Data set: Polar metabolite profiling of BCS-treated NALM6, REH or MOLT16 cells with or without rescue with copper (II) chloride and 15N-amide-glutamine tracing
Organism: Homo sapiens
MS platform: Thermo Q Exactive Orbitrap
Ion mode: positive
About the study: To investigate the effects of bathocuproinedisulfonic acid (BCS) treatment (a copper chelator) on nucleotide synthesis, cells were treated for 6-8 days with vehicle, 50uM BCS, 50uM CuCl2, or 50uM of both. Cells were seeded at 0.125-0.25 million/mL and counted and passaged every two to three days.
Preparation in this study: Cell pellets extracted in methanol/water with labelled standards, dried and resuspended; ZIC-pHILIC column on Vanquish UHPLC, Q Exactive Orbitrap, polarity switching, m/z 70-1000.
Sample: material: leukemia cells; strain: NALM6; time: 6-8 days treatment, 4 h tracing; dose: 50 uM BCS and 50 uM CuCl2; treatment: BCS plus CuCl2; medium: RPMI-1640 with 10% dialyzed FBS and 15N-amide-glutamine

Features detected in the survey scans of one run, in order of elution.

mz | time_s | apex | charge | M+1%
296.257 | 124 | 2.4e5 | - | -
278.247 | 124 | 2.1e5 | - | -
378.986 | 124 | 2.1e5 | - | -
544.341 | 124 | 2.0e5 | - | -
362.758 | 124 | 1.7e5 | - | -
195.138 | 124 | 1.6e5 | - | -
356.013 | 124 | 1.6e5 | - | -
294.241 | 124 | 1.5e5 | - | -
449.348 | 124 | 1.2e5 | - | -
520.333 | 125 | 2.0e5 | - | -
358.367 | 125 | 2.0e5 | - | -
357.086 | 125 | 2.0e5 | - | -
250.062 | 125 | 1.8e5 | - | -
225.196 | 125 | 1.7e5 | - | -
242.175 | 125 | 1.6e5 | - | -
256.227 | 125 | 1.3e5 | - | -
608.388 | 125 | 9.5e4 | - | -
258.205 | 125 | 9.1e4 | - | -
214.180 | 127 | 3.8e5 | - | -
476.306 | 127 | 1.8e5 | - | -
473.083 | 127 | 1.5e5 | - | -
564.357 | 127 | 1.1e5 | - | -
286.248 | 127 | 1.0e5 | - | -
191.143 | 127 | 9.6e4 | - | -
137.096 | 127 | 9.3e4 | - | -
136.087 | 128 | 6.2e5 | - | -
81.045 | 128 | 5.8e5 | - | -
152.082 | 128 | 3.3e5 | - | -
193.109 | 128 | 2.9e5 | - | -
99.092 | 128 | 2.9e5 | - | -
165.077 | 128 | 2.8e5 | - | -
175.098 | 128 | 2.4e5 | - | -
156.077 | 128 | 2.4e5 | - | -
168.113 | 128 | 2.3e5 | - | -
87.055 | 128 | 2.2e5 | - | -
170.093 | 128 | 2.1e5 | - | -
123.080 | 128 | 2.1e5 | - | -
202.109 | 128 | 2.0e5 | - | -
220.119 | 128 | 1.9e5 | - | -
161.082 | 128 | 1.9e5 | - | -
114.103 | 128 | 1.8e5 | - | -
141.077 | 128 | 1.7e5 | - | -
129.102 | 128 | 1.7e5 | - | -
134.071 | 128 | 1.6e5 | - | -
206.104 | 128 | 1.3e5 | - | -
84.056 | 128 | 1.3e5 | - | -
207.124 | 128 | 1.1e5 | - | -
133.101 | 128 | 9.6e4 | - | -
328.108 | 128 | 8.2e4 | - | -
211.097 | 130 | 1.7e5 | - | -
217.107 | 130 | 1.6e5 | - | -
153.091 | 130 | 1.3e5 | - | -
155.107 | 130 | 1.3e5 | - | -
309.125 | 131 | 3.1e5 | - | -
180.175 | 131 | 2.6e5 | - | -
209.154 | 131 | 2.6e5 | - | -
208.170 | 131 | 1.9e5 | - | -
302.242 | 131 | 1.8e5 | - | -
281.139 | 131 | 1.4e5 | - | -
181.159 | 131 | 1.2e5 | - | -
388.253 | 133 | 2.7e5 | - | -
216.196 | 133 | 2.6e5 | - | -
432.279 | 133 | 2.1e5 | - | -
175.148 | 133 | 2.1e5 | - | -
163.148 | 133 | 1.6e5 | - | -
211.133 | 133 | 1.1e5 | - | -
198.186 | 134 | 4.1e5 | - | -
343.294 | 134 | 2.8e5 | - | -
297.133 | 134 | 1.1e5 | - | -
247.087 | 134 | 1.1e5 | - | -
91.054 | 134 | 8.4e4 | - | -
180.102 | 136 | 1.7e5 | - | -
236.047 | 136 | 1.6e5 | - | -
288.288 | 136 | 1.0e5 | - | -
212.165 | 137 | 7.0e5 | - | -
344.226 | 137 | 3.9e5 | - | -
193.144 | 137 | 3.2e5 | - | -
230.175 | 137 | 3.2e5 | - | -
312.114 | 137 | 1.5e5 | - | -
237.169 | 137 | 1.5e5 | - | -
517.121 | 137 | 1.1e5 | - | -
150.066 | 137 | 8.7e4 | - | -
157.136 | 139 | 5.5e5 | - | -
453.343 | 139 | 4.9e5 | 1 | 29
300.200 | 140 | 5.1e5 | - | -
400.242 | 140 | 1.4e5 | - | -
164.074 | 140 | 1.0e5 | - | -
205.086 | 140 | 9.7e4 | - | -
179.129 | 140 | 9.5e4 | - | -
222.031 | 142 | 5.0e5 | - | -
427.094 | 142 | 1.7e5 | - | -
102.055 | 142 | 9.4e4 | - | -
283.174 | 143 | 4.0e5 | - | -
224.028 | 143 | 1.5e5 | - | -
128.107 | 143 | 1.2e5 | - | -
256.175 | 145 | 4.9e5 | - | -
196.097 | 145 | 3.6e5 | - | -
84.285 | 145 | 2.6e5 | - | -
302.195 | 145 | 2.6e5 | - | -
174.149 | 145 | 2.0e5 | - | -
123.081 | 145 | 1.6e5 | - | -
310.110 | 145 | 1.4e5 | - | -
274.273 | 145 | 1.4e5 | - | -
136.076 | 145 | 1.3e5 | - | -
219.057 | 145 | 1.3e5 | - | -
300.288 | 145 | 1.2e5 | - | -
882.596 | 145 | 8.0e4 | - | -
445.051 | 146 | 5.4e5 | - | -
198.149 | 146 | 4.8e5 | - | -
336.064 | 146 | 3.7e5 | - | -
325.102 | 146 | 2.5e5 | - | -
365.007 | 146 | 2.2e5 | - | -
216.159 | 146 | 1.8e5 | - | -
844.645 | 146 | 1.4e5 | - | -
258.169 | 146 | 1.3e5 | - | -
764.594 | 146 | 1.2e5 | - | -
441.331 | 146 | 1.1e5 | - | -
184.170 | 146 | 8.7e4 | - | -
133.076 | 148 | 7.5e5 | - | -
177.066 | 148 | 4.4e5 | - | -
528.180 | 148 | 3.6e5 | - | -
221.170 | 148 | 2.7e5 | - | -
240.063 | 148 | 2.6e5 | - | -
446.991 | 148 | 2.2e5 | - | -
133.086 | 148 | 1.8e5 | - | -
135.055 | 148 | 1.5e5 | - | -
151.087 | 148 | 1.5e5 | - | -
206.104 | 148 | 1.1e5 | - | -
144.113 | 148 | 1.1e5 | - | -
188.093 | 148 | 1.1e5 | - | -
156.081 | 148 | 9.7e4 | - | -
791.618 | 148 | 8.7e4 | - | -
212.149 | 149 | 3.5e5 | - | -
136.063 | 149 | 2.5e5 | - | -
120.068 | 149 | 2.5e5 | - | -
249.086 | 149 | 1.0e5 | - | -
207.124 | 149 | 9.2e4 | - | -
190.098 | 151 | 2.7e5 | - | -
818.634 | 151 | 2.2e5 | 1 | 46
113.107 | 151 | 1.9e5 | - | -
239.085 | 151 | 1.5e5 | - | -
169.086 | 151 | 1.2e5 | - | -
154.990 | 152 | 6.4e5 | - | -
99.092 | 152 | 3.0e5 | - | -
208.016 | 152 | 2.4e5 | - | -
167.129 | 152 | 2.1e5 | - | -
196.017 | 152 | 2.1e5 | - | -
113.964 | 152 | 1.8e5 | - | -
135.067 | 152 | 1.5e5 | - | -
180.125 | 152 | 1.2e5 | - | -
183.088 | 152 | 1.0e5 | - | -
256.850 | 152 | 9.9e4 | - | -
100.087 | 152 | 9.6e4 | - | -
110.071 | 154 | 8.2e5 | - | -
138.103 | 154 | 5.1e5 | - | -
178.109 | 154 | 3.9e5 | - | -
192.125 | 154 | 2.8e5 | - | -
140.118 | 154 | 2.1e5 | - | -
86.084 | 154 | 2.0e5 | - | -
155.129 | 154 | 1.7e5 | - | -
194.140 | 154 | 1.7e5 | - | -
208.119 | 154 | 1.2e5 | - | -
196.119 | 154 | 1.1e5 | - | -
163.098 | 155 | 6.5e5 | - | -
97.076 | 155 | 6.2e5 | - | -
431.035 | 155 | 3.7e5 | 1 | 35
119.082 | 155 | 3.6e5 | - | -
76.039 | 155 | 2.9e5 | - | -
227.175 | 155 | 2.7e5 | - | -
109.076 | 155 | 1.8e5 | - | -
117.066 | 155 | 1.4e5 | - | -
158.093 | 155 | 1.3e5 | - | -
123.040 | 155 | 1.3e5 | - | -
144.077 | 155 | 1.2e5 | - | -
84.056 | 155 | 1.2e5 | - | -
168.079 | 155 | 1.1e5 | - | -
145.097 | 155 | 1.1e5 | - | -
75.055 | 155 | 9.9e4 | - | -
378.986 | 155 | 8.7e4 | - | -
179.093 | 157 | 3.5e5 | - | -
164.082 | 157 | 1.9e5 | - | -
214.108 | 157 | 1.6e5 | - | -
141.077 | 157 | 1.4e5 | - | -
355.112 | 157 | 1.2e5 | - | -
182.093 | 157 | 1.2e5 | - | -
114.066 | 157 | 1.1e5 | - | -
194.104 | 157 | 1.1e5 | - | -
199.144 | 157 | 1.1e5 | - | -
115.050 | 157 | 9.3e4 | - | -
142.061 | 157 | 8.8e4 | - | -
156.138 | 157 | 8.8e4 | - | -
138.091 | 158 | 2.2e5 | - | -
167.074 | 158 | 1.4e5 | - | -
302.242 | 158 | 1.1e5 | - | -
167.089 | 158 | 9.7e4 | - | -
199.097 | 158 | 9.4e4 | - | -
127.050 | 158 | 8.0e4 | - | -
194.081 | 159 | 1.8e5 | - | -
283.029 | 159 | 1.5e5 | - | -
366.073 | 161 | 6.7e5 | 1 | 19
